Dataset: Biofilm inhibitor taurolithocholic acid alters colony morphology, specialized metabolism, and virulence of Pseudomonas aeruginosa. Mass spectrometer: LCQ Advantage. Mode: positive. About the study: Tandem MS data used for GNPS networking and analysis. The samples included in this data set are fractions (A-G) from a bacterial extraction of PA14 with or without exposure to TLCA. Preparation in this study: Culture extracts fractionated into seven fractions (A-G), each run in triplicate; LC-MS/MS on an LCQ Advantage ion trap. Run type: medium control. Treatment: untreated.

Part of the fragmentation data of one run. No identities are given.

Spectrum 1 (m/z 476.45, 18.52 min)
No.|mass|relative abundance
1|335.47|1000
2|395.34|991
3|394.60|966
4|363.84|827
5|353.26|797
6|381.62|777
7|367.09|725
8|380.77|719
9|366.25|708
10|333.59|499

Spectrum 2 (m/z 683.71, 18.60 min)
No.|mass|relative abundance
1|428.69|1000
2|358.48|437
3|683.33|194
4|354.73|162
5|372.34|152
6|460.20|139
7|284.43|88
8|298.46|72
9|340.87|70
10|356.46|60

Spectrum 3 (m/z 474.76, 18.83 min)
No.|mass|relative abundance
1|380.19|1000
2|334.58|873
3|352.45|859
4|366.25|756
5|362.65|581
6|394.36|555
7|351.84|353
8|348.75|297
9|474.69|243
10|426.23|159

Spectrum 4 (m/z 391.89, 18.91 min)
No.|mass|relative abundance
1|278.67|1000
2|148.89|954
3|166.67|462
4|260.50|246
5|259.74|95
6|277.99|90
7|112.51|66
8|279.67|40
9|180.56|38
10|150.05|26

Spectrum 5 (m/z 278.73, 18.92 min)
No.|mass|relative abundance
1|166.56|1000
2|148.81|650
3|204.55|423
4|278.87|285
5|260.37|215
6|265.69|203
7|271.58|199
8|231.26|187
9|220.18|154
10|200.84|57

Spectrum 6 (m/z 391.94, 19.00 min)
No.|mass|relative abundance
1|148.89|1000
2|278.70|825
3|166.63|460
4|260.33|374
5|278.10|127
6|112.59|49
7|180.71|48
8|259.24|43
9|279.68|42
10|149.68|39

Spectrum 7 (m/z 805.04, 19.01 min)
No.|mass|relative abundance
1|413.05|1000
2|413.99|914
3|804.99|60
4|621.27|58
5|484.58|46
6|707.70|40
7|754.35|39
8|301.75|32
9|692.98|30
10|412.42|23

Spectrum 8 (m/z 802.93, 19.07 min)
No.|mass|relative abundance
1|802.72|1000
2|605.42|368
3|783.10|325
4|713.34|295
5|693.89|186
6|429.73|159
7|686.25|110
8|773.49|89
9|716.39|41
10|534.95|39

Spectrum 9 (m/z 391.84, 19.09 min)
No.|mass|relative abundance
1|148.87|1000
2|278.65|989
3|166.64|507
4|260.26|352
5|180.64|53
6|112.58|51
7|277.81|45
8|162.84|41
9|258.95|36
10|279.75|33

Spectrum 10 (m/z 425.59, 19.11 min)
No.|mass|relative abundance
1|407.93|1000
2|380.60|391
3|423.17|292
4|238.67|169
5|388.06|152
6|396.32|137
7|340.68|117
8|204.68|84
9|414.20|54
10|315.68|21

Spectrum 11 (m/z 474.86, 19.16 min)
No.|mass|relative abundance
1|352.25|1000
2|394.27|640
3|366.24|604
4|334.44|595
5|380.42|584
6|362.80|379
7|474.80|368
8|379.76|283
9|348.69|178
10|365.40|154

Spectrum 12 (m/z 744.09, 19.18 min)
No.|mass|relative abundance
1|353.08|1000
2|384.82|938
3|697.15|783
4|495.98|656
5|713.86|608
6|624.25|592
7|408.51|583
8|703.98|570
9|429.85|522
10|744.21|230
